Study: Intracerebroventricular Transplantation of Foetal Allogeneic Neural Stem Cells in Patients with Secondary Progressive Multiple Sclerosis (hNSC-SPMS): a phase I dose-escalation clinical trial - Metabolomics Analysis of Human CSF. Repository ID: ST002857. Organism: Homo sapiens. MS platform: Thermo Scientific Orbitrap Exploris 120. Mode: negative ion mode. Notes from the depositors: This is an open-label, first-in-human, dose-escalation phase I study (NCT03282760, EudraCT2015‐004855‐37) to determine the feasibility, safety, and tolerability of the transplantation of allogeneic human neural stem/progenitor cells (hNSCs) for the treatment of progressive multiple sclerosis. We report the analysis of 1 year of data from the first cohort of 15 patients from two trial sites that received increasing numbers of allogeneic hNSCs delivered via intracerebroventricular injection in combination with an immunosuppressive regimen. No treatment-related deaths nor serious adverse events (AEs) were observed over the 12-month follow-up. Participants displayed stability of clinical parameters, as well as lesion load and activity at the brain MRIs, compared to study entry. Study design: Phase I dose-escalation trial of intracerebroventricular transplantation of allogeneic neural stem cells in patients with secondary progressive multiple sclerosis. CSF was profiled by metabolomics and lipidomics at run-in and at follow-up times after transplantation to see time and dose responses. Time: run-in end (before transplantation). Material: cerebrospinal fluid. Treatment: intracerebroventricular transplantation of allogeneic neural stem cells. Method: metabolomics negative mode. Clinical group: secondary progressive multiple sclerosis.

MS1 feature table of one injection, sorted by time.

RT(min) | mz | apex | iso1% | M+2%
2.08 | 417.3222 | 3.7e5 | - | -
2.08 | 343.0525 | 3.5e5 | - | -
2.08 | 473.4031 | 2.9e5 | 35 | -
2.08 | 215.0513 | 2.4e5 | - | -
2.08 | 379.0502 | 2.3e5 | - | -
2.08 | 256.2363 | 2.2e5 | - | -
2.08 | 870.6159 | 2.2e5 | - | -
2.08 | 743.1393 | 1.9e5 | 64 | 51
2.08 | 381.1954 | 1.7e5 | - | -
2.08 | 804.6122 | 1.5e5 | 42 | -
2.08 | 282.9951 | 1.4e5 | - | -
2.08 | 870.6786 | 1.2e5 | - | -
2.08 | 380.0501 | 1.0e5 | - | -
2.08 | 895.1549 | 1.0e5 | - | -
2.08 | 447.0640 | 9.8e4 | - | -
2.08 | 83.0251 | 9.7e4 | - | -
2.08 | 902.5219 | 8.5e4 | - | -
2.08 | 155.8742 | 8.3e4 | - | -
2.08 | 87.0452 | 6.4e4 | - | -
2.09 | 301.0057 | 7.8e5 | - | -
2.09 | 213.1496 | 7.2e5 | 16 | -
2.09 | 271.1915 | 5.1e5 | 19 | -
2.09 | 383.1748 | 4.4e5 | 22 | -
2.09 | 846.6191 | 3.3e5 | 57 | 22
2.09 | 375.0787 | 3.3e5 | - | -
2.09 | 293.1758 | 3.2e5 | - | -
2.09 | 136.8632 | 2.9e5 | - | -
2.09 | 363.0602 | 2.7e5 | - | -
2.09 | 65.0145 | 2.2e5 | - | -
2.09 | 403.3248 | 1.9e5 | - | -
2.09 | 343.1709 | 1.9e5 | - | -
2.09 | 241.2173 | 1.9e5 | - | -
2.09 | 655.1592 | 1.6e5 | 43 | -
2.09 | 421.0299 | 1.5e5 | - | -
2.09 | 219.1026 | 1.4e5 | - | -
2.09 | 281.2486 | 1.4e5 | - | -
2.09 | 876.5063 | 1.2e5 | - | -
2.09 | 302.0052 | 1.2e5 | - | -
2.09 | 451.2916 | 1.1e5 | - | -
2.09 | 251.1653 | 1.1e5 | - | -
2.09 | 431.2285 | 9.7e4 | - | -
2.09 | 821.6081 | 9.6e4 | - | -
2.09 | 501.1107 | 9.5e4 | - | -
2.09 | 404.2920 | 9.4e4 | - | -
2.09 | 393.1047 | 9.3e4 | - | -
2.09 | 833.6103 | 9.0e4 | - | -
2.09 | 191.1078 | 9.0e4 | - | -
2.09 | 729.1415 | 8.7e4 | - | -
2.09 | 593.3735 | 7.8e4 | - | -
2.09 | 669.1748 | 6.5e4 | - | -
2.09 | 366.1675 | 2.7e5 | 29 | -
2.09 | 803.1967 | 2.1e5 | 67 | -
2.09 | 211.1272 | 1.7e5 | - | -
2.09 | 419.2833 | 1.4e5 | - | -
2.09 | 408.2685 | 1.3e5 | - | -
2.09 | 893.1559 | 1.1e5 | - | -
2.09 | 347.0938 | 1.0e5 | - | -
2.09 | 554.3464 | 8.9e4 | - | -
2.09 | 413.1663 | 7.5e4 | - | -
2.10 | 352.2067 | 7.2e5 | 17 | -
2.10 | 417.3406 | 4.1e5 | 28 | -
2.10 | 443.1958 | 3.2e5 | 22 | -
2.10 | 421.1483 | 3.2e5 | - | -
2.10 | 357.2283 | 3.0e5 | - | -
2.10 | 227.1652 | 3.0e5 | - | -
2.10 | 520.3938 | 2.5e5 | - | -
2.10 | 352.2018 | 2.4e5 | - | -
2.10 | 509.3620 | 1.8e5 | - | -
2.10 | 205.0870 | 1.8e5 | - | -
2.10 | 367.2224 | 1.7e5 | - | -
2.10 | 417.2679 | 1.4e5 | - | -
2.10 | 403.2519 | 7.1e4 | - | -
2.10 | 387.2936 | 6.5e4 | - | -
2.10 | 377.0580 | 7.9e5 | - | -
2.10 | 419.1514 | 6.9e5 | - | -
2.10 | 341.1740 | 4.9e5 | - | -
2.10 | 367.2153 | 4.9e5 | - | -
2.10 | 335.1173 | 4.7e5 | - | -
2.10 | 80.9169 | 4.3e5 | - | -
2.10 | 391.0737 | 4.0e5 | - | -
2.10 | 403.2886 | 3.9e5 | - | -
2.10 | 534.4094 | 3.5e5 | - | -
2.10 | 392.3094 | 3.2e5 | - | -
2.10 | 449.2947 | 2.8e5 | - | -
2.10 | 405.3042 | 1.9e5 | - | -
2.10 | 253.2172 | 1.8e5 | - | -
2.10 | 193.0870 | 1.7e5 | - | -
2.10 | 155.1077 | 1.5e5 | - | -
2.10 | 155.0018 | 1.5e5 | - | -
2.10 | 135.8948 | 1.4e5 | - | -
2.10 | 361.2780 | 1.4e5 | - | -
2.10 | 426.1877 | 1.2e5 | - | -
2.10 | 385.1714 | 6.6e4 | - | -
2.10 | 579.3574 | 6.6e4 | - | -
2.10 | 132.9002 | 6.6e4 | - | -
2.10 | 716.1270 | 6.5e4 | - | -
2.10 | 157.1234 | 6.5e5 | - | -
2.10 | 411.1696 | 5.8e5 | - | -
2.10 | 136.8917 | 4.2e5 | - | -
2.10 | 357.1227 | 4.1e5 | - | -
2.10 | 367.1609 | 2.9e5 | - | -
2.10 | 673.0974 | 2.6e5 | - | -
2.10 | 597.0992 | 1.9e5 | - | -
2.11 | 379.2162 | 1.3e6 | - | -
2.11 | 357.0136 | 1.1e6 | - | -
2.11 | 92.0217 | 1.4e6 | - | -
2.11 | 277.0333 | 1.3e6 | - | -
2.11 | 545.2645 | 1.2e6 | - | -
2.11 | 242.0380 | 7.1e5 | - | -
2.11 | 93.0190 | 6.6e5 | - | -
2.11 | 427.0325 | 4.9e5 | - | -
2.12 | 351.0343 | 1.1e6 | - | -
2.12 | 287.0621 | 8.7e5 | - | -
2.12 | 126.9647 | 8.2e5 | - | -
2.12 | 151.0065 | 5.7e5 | - | -
2.12 | 301.0057 | 1.1e6 | - | -
2.12 | 387.0973 | 7.0e5 | - | -
2.13 | 212.0752 | 9.0e5 | - | -
2.13 | 375.0787 | 7.6e5 | - | -
2.13 | 150.0092 | 6.4e5 | - | -
2.13 | 286.0646 | 1.3e6 | - | -
2.13 | 359.0475 | 1.3e6 | - | -
2.13 | 127.0013 | 8.1e5 | - | -
2.13 | 371.1382 | 5.5e5 | - | -
2.14 | 868.6073 | 1.4e6 | - | -
2.14 | 473.2181 | 5.6e5 | - | -
2.14 | 429.1802 | 5.3e5 | - | -
2.14 | 803.1965 | 3.7e5 | - | -
2.14 | 391.2890 | 3.0e5 | - | -
2.14 | 855.5941 | 1.9e5 | - | -
2.14 | 136.8630 | 1.7e5 | - | -
2.14 | 195.1390 | 8.6e5 | - | -
2.14 | 673.0974 | 6.5e5 | - | -
2.14 | 366.2174 | 5.1e5 | - | -
2.14 | 846.6182 | 3.6e5 | - | -
2.14 | 357.1227 | 3.6e5 | - | -
2.14 | 366.1680 | 3.6e5 | - | -
2.14 | 805.5790 | 3.3e5 | - | -
2.14 | 311.1173 | 2.3e5 | - | -
2.14 | 503.0307 | 1.4e6 | - | -
2.14 | 357.0138 | 1.4e6 | 14 | -
2.14 | 505.0274 | 7.7e5 | - | -
2.14 | 530.0496 | 3.5e5 | - | -
2.14 | 203.1077 | 3.4e5 | - | -
2.14 | 450.0430 | 3.3e5 | - | -
2.14 | 335.1174 | 2.9e5 | - | -
2.14 | 451.2917 | 2.3e5 | - | -
2.14 | 427.1821 | 2.1e5 | - | -
2.14 | 313.2386 | 1.7e5 | - | -
2.14 | 445.0850 | 8.3e4 | - | -
2.15 | 465.0746 | 2.3e5 | - | -
2.15 | 284.2677 | 1.7e5 | - | -
2.15 | 445.2810 | 1.6e5 | - | -
2.15 | 832.6036 | 1.4e5 | - | -
2.15 | 169.1234 | 1.2e6 | 12 | -
2.15 | 371.2439 | 1.2e6 | - | -
2.15 | 821.5659 | 2.4e5 | - | -
2.15 | 313.2020 | 2.2e5 | - | -
2.15 | 421.0301 | 2.1e5 | - | -
2.15 | 157.0871 | 1.2e5 | - | -
2.15 | 115.0401 | 1.0e5 | - | -
2.16 | 467.2323 | 3.0e5 | - | -
2.16 | 501.0513 | 2.3e5 | - | -
2.16 | 528.0705 | 1.8e5 | - | -
2.16 | 469.2925 | 1.8e5 | - | -
2.16 | 519.1582 | 1.4e5 | - | -
2.16 | 507.0312 | 1.4e5 | - | -
2.16 | 275.0364 | 1.2e6 | - | -
2.16 | 672.1002 | 9.2e5 | - | -
2.16 | 449.0977 | 7.7e5 | - | -
2.16 | 461.1161 | 6.1e5 | - | -
2.16 | 277.0334 | 4.9e5 | - | -
2.16 | 674.0974 | 3.5e5 | - | -
2.16 | 685.1517 | 3.1e5 | 54 | 45
2.16 | 169.0170 | 3.1e5 | - | -
2.16 | 455.2141 | 2.9e5 | - | -
2.16 | 746.1187 | 2.4e5 | - | -
2.16 | 844.5638 | 2.1e5 | - | -
2.16 | 797.1259 | 2.0e5 | - | -
2.16 | 799.1246 | 1.2e5 | - | -
2.16 | 667.1411 | 1.2e5 | - | -
2.16 | 118.9329 | 1.0e5 | - | -
2.16 | 723.1267 | 9.7e4 | - | -
2.17 | 207.1391 | 4.9e5 | - | -
2.17 | 289.0587 | 3.1e5 | - | -
2.17 | 136.8629 | 2.6e5 | - | -
2.17 | 153.8687 | 1.5e5 | - | -
2.17 | 225.7959 | 1.4e5 | - | -
2.17 | 497.1677 | 1.2e5 | - | -
2.17 | 399.1870 | 2.2e5 | - | -
2.17 | 357.2466 | 2.0e5 | - | -
2.17 | 149.0608 | 1.2e5 | - | -
2.18 | 419.1514 | 8.7e5 | 20 | 48
2.18 | 463.3281 | 7.6e5 | - | -
2.18 | 136.8917 | 7.5e5 | - | -
2.18 | 253.0753 | 7.2e5 | - | -
2.18 | 392.3175 | 2.8e5 | - | -
2.18 | 147.9589 | 1.5e5 | - | -
2.18 | 675.0957 | 1.3e5 | - | -
2.18 | 66.0098 | 1.0e5 | - | -
2.18 | 443.2422 | 1.4e6 | - | -
2.18 | 470.2611 | 5.9e5 | 29 | -
2.18 | 456.2028 | 4.9e5 | - | -
2.18 | 446.1705 | 4.8e5 | - | -
2.18 | 445.2392 | 4.6e5 | - | -
2.18 | 135.8948 | 2.9e5 | - | -
2.18 | 412.1708 | 1.6e5 | - | -
2.18 | 341.1971 | 1.4e5 | - | -
2.18 | 137.8919 | 1.1e5 | - | -
2.19 | 427.0502 | 1.1e6 | 27 | -
2.19 | 112.9859 | 9.2e5 | - | -
2.19 | 457.1572 | 9.0e5 | - | -
2.19 | 375.0597 | 8.3e5 | - | -
2.19 | 452.0724 | 5.6e5 | - | -
2.19 | 168.0197 | 5.4e5 | - | -
2.19 | 316.0570 | 3.7e5 | - | -
2.19 | 317.0547 | 2.6e5 | - | -
2.19 | 150.9889 | 2.4e5 | - | -
2.19 | 393.1046 | 1.7e5 | - | -
2.19 | 432.3411 | 1.1e5 | - | -
2.19 | 449.0434 | 1.4e6 | 30 | 22
2.19 | 375.0787 | 1.3e6 | - | -
2.19 | 357.0682 | 5.7e5 | - | -
2.19 | 282.9949 | 4.9e5 | - | -
2.19 | 390.0940 | 4.5e5 | - | -
2.19 | 255.1966 | 4.3e5 | - | -
2.19 | 745.1182 | 4.0e5 | - | -
2.19 | 303.0202 | 3.2e5 | - | -
2.19 | 343.0526 | 2.4e5 | - | -
2.19 | 381.1953 | 2.4e5 | - | -
2.19 | 521.0825 | 2.2e5 | - | -
2.19 | 505.0517 | 2.1e5 | - | -
2.19 | 226.0286 | 1.9e5 | - | -
2.19 | 443.1233 | 1.9e5 | - | -
2.19 | 747.1168 | 1.6e5 | - | -
2.19 | 277.0752 | 1.1e5 | - | -
2.19 | 372.1386 | 8.0e4 | - | -
2.19 | 378.3021 | 6.9e4 | - | -
2.19 | 509.0645 | 1.0e6 | 37 | -
2.19 | 277.1810 | 5.5e5 | - | -
2.19 | 495.0488 | 4.7e5 | - | -
2.19 | 445.2807 | 2.2e5 | - | -
2.19 | 134.0473 | 1.2e5 | - | -
2.19 | 431.2653 | 1.1e5 | - | -
2.19 | 805.1947 | 7.0e4 | - | -
2.20 | 411.1697 | 9.5e5 | - | -
2.20 | 431.3376 | 5.6e5 | - | -
2.20 | 409.1359 | 5.3e5 | - | -
2.20 | 421.3090 | 2.9e5 | - | -
2.20 | 426.1849 | 2.6e5 | - | -
2.20 | 334.1374 | 2.6e5 | - | -
2.20 | 348.2032 | 1.9e5 | - | -
2.20 | 391.1253 | 1.8e5 | - | -
2.20 | 353.2066 | 1.7e5 | - | -
2.20 | 180.9568 | 1.5e5 | - | -
2.20 | 503.1627 | 1.0e5 | - | -
2.20 | 401.1407 | 1.0e5 | - | -
2.20 | 421.2628 | 9.0e4 | - | -
2.20 | 161.0458 | 7.8e5 | - | -
2.20 | 403.2886 | 7.1e5 | - | -
2.20 | 253.1809 | 2.6e5 | - | -
2.20 | 115.0401 | 1.2e5 | - | -
2.20 | 247.0439 | 1.2e5 | - | -
2.20 | 597.0813 | 1.1e5 | - | -
2.20 | 359.2624 | 1.1e5 | - | -
2.20 | 150.0561 | 7.8e4 | - | -
2.20 | 224.8035 | 7.7e4 | - | -
2.20 | 452.2939 | 7.2e4 | - | -
2.21 | 315.0216 | 3.9e5 | - | -
2.21 | 179.0563 | 2.0e5 | - | -
2.21 | 671.1730 | 1.6e5 | - | -
2.21 | 147.9589 | 1.6e5 | - | -
2.21 | 155.8742 | 9.1e4 | - | -
2.21 | 327.2178 | 9.3e5 | 17 | -
2.21 | 313.2385 | 6.4e5 | - | -
2.21 | 446.3570 | 4.5e5 | - | -
2.21 | 253.2173 | 2.9e5 | - | -
2.21 | 417.2679 | 2.1e5 | - | -
2.21 | 418.3440 | 1.9e5 | - | -
2.21 | 611.4018 | 1.4e5 | 63 | -
2.21 | 222.1249 | 1.2e5 | - | -
2.21 | 413.1664 | 1.1e5 | - | -
2.21 | 367.0471 | 1.1e5 | - | -
2.21 | 113.0245 | 1.0e5 | - | -
2.21 | 201.9575 | 9.8e4 | - | -
2.22 | 311.0629 | 5.9e5 | - | -
2.22 | 655.1591 | 3.8e5 | 64 | 42
2.22 | 352.2017 | 3.6e5 | - | -
2.22 | 308.1979 | 1.7e5 | - | -
2.22 | 521.3870 | 1.1e5 | - | -
2.22 | 534.3543 | 1.0e5 | - | -
2.22 | 343.2491 | 1.0e5 | - | -
2.22 | 731.0659 | 9.4e4 | - | -
2.22 | 241.1809 | 6.8e5 | - | -
2.22 | 367.2227 | 2.9e5 | - | -
2.22 | 405.3042 | 2.7e5 | - | -
2.22 | 535.4129 | 1.5e5 | - | -
2.22 | 474.3877 | 1.4e5 | - | -
2.22 | 418.3255 | 1.2e5 | - | -
2.22 | 304.9642 | 1.2e5 | - | -
2.22 | 898.1527 | 1.1e5 | - | -
2.22 | 407.2831 | 1.1e5 | - | -
2.22 | 387.2937 | 1.1e5 | - | -
2.22 | 127.8973 | 9.8e4 | - | -
2.22 | 66.0098 | 9.0e4 | - | -
2.22 | 71.0139 | 8.7e4 | - | -
2.23 | 449.0433 | 1.2e6 | - | -
2.23 | 431.0327 | 1.2e6 | - | -
2.23 | 391.0194 | 8.4e5 | 26 | 24
2.23 | 517.0462 | 7.5e5 | 30 | 48
2.23 | 463.0590 | 4.7e5 | - | -
2.23 | 451.0402 | 3.8e5 | - | -
2.23 | 279.1965 | 2.2e5 | - | -
2.23 | 283.1551 | 2.1e5 | - | -
2.23 | 385.2598 | 1.8e5 | - | -
2.23 | 284.9744 | 1.7e5 | - | -
2.23 | 953.1221 | 1.1e5 | - | -
2.23 | 271.2279 | 1.0e5 | - | -
2.23 | 221.0667 | 7.3e4 | - | -
2.23 | 255.2330 | 1.2e6 | - | -
2.23 | 311.2228 | 9.2e5 | - | -
2.23 | 449.2945 | 7.6e5 | 24 | -
2.23 | 225.1496 | 4.5e5 | - | -
2.23 | 465.3073 | 3.6e5 | 28 | -
2.23 | 136.8632 | 2.8e5 | - | -
2.23 | 391.2704 | 2.8e5 | - | -
2.23 | 821.1165 | 2.5e5 | - | -
2.23 | 444.2451 | 2.5e5 | - | -
2.23 | 404.2920 | 1.8e5 | - | -
2.23 | 391.0911 | 1.7e5 | - | -
2.23 | 343.2673 | 1.6e5 | - | -
2.23 | 339.2360 | 1.2e5 | - | -
2.23 | 156.9908 | 7.3e4 | - | -
2.23 | 225.0076 | 1.3e6 | - | -
2.23 | 417.3406 | 9.9e5 | - | -
2.23 | 377.2904 | 8.8e5 | - | -
2.23 | 407.2655 | 8.6e5 | - | -
2.23 | 240.0229 | 8.2e5 | - | -
2.23 | 405.2858 | 8.0e5 | - | -
2.23 | 306.1968 | 7.6e5 | 23 | -
2.23 | 669.1751 | 5.4e5 | 60 | -
2.23 | 302.0223 | 4.2e5 | - | -
2.23 | 269.2122 | 3.0e5 | - | -
2.23 | 469.2827 | 2.9e5 | - | -
2.23 | 501.4164 | 2.9e5 | 39 | -
2.23 | 226.0072 | 2.1e5 | - | -
2.23 | 617.4822 | 2.0e5 | 60 | -
2.23 | 433.0121 | 2.0e5 | - | -
2.23 | 331.0506 | 1.9e5 | - | -
2.23 | 593.1227 | 1.8e5 | - | -
2.23 | 821.5663 | 1.7e5 | - | -
2.23 | 227.0045 | 1.6e5 | - | -
2.23 | 381.2412 | 1.6e5 | - | -
2.23 | 421.2994 | 1.5e5 | - | -
2.23 | 594.3759 | 1.3e5 | - | -
2.23 | 954.1235 | 1.3e5 | 78 | -
2.23 | 487.4004 | 1.3e5 | - | -
2.23 | 455.2677 | 1.2e5 | - | -
2.23 | 157.0871 | 1.2e5 | - | -
2.23 | 940.1621 | 1.2e5 | - | -
2.23 | 796.5458 | 1.1e5 | - | -
2.24 | 389.0766 | 1.1e6 | - | -
2.24 | 893.1561 | 1.1e6 | 84 | 70
2.24 | 563.3804 | 1.0e6 | - | -
2.24 | 435.0820 | 1.0e6 | - | -
2.24 | 259.1191 | 1.0e6 | - | -
2.24 | 427.0501 | 8.6e5 | - | -
2.24 | 283.2643 | 7.6e5 | - | -
2.24 | 803.1060 | 5.8e5 | 77 | 51
2.24 | 319.1403 | 5.5e5 | - | -
2.24 | 377.2992 | 5.1e5 | - | -
2.24 | 473.3851 | 4.6e5 | - | -
2.24 | 426.0526 | 3.6e5 | - | -
2.24 | 417.3222 | 3.6e5 | - | -
2.24 | 329.2883 | 3.2e5 | - | -
2.24 | 403.3247 | 3.1e5 | - | -
2.24 | 127.0401 | 2.7e5 | - | -
2.24 | 281.2486 | 2.2e5 | - | -
2.24 | 462.1163 | 2.1e5 | - | -
2.24 | 155.0018 | 1.9e5 | - | -
2.24 | 361.2781 | 1.8e5 | - | -
2.24 | 87.0088 | 1.6e5 | - | -
2.24 | 858.0931 | 1.1e5 | - | -
2.24 | 793.5795 | 1.1e5 | - | -
2.24 | 372.2940 | 1.1e5 | - | -
2.24 | 381.0295 | 9.1e4 | - | -
2.24 | 183.1390 | 5.1e5 | - | -
2.24 | 451.0228 | 4.0e5 | - | -
2.24 | 256.2364 | 2.6e5 | - | -
2.24 | 389.0404 | 2.6e5 | - | -
2.24 | 510.3649 | 2.3e5 | - | -
2.24 | 368.2655 | 2.2e5 | - | -
2.24 | 822.1163 | 1.9e5 | - | -
2.24 | 625.1484 | 1.3e5 | - | -
2.24 | 481.3020 | 1.1e5 | - | -
2.25 | 599.0602 | 8.4e5 | - | -
2.25 | 243.1966 | 7.2e5 | - | -
2.25 | 449.0607 | 5.0e5 | - | -
2.25 | 445.0847 | 2.4e5 | - | -
2.25 | 468.2900 | 1.1e6 | - | -
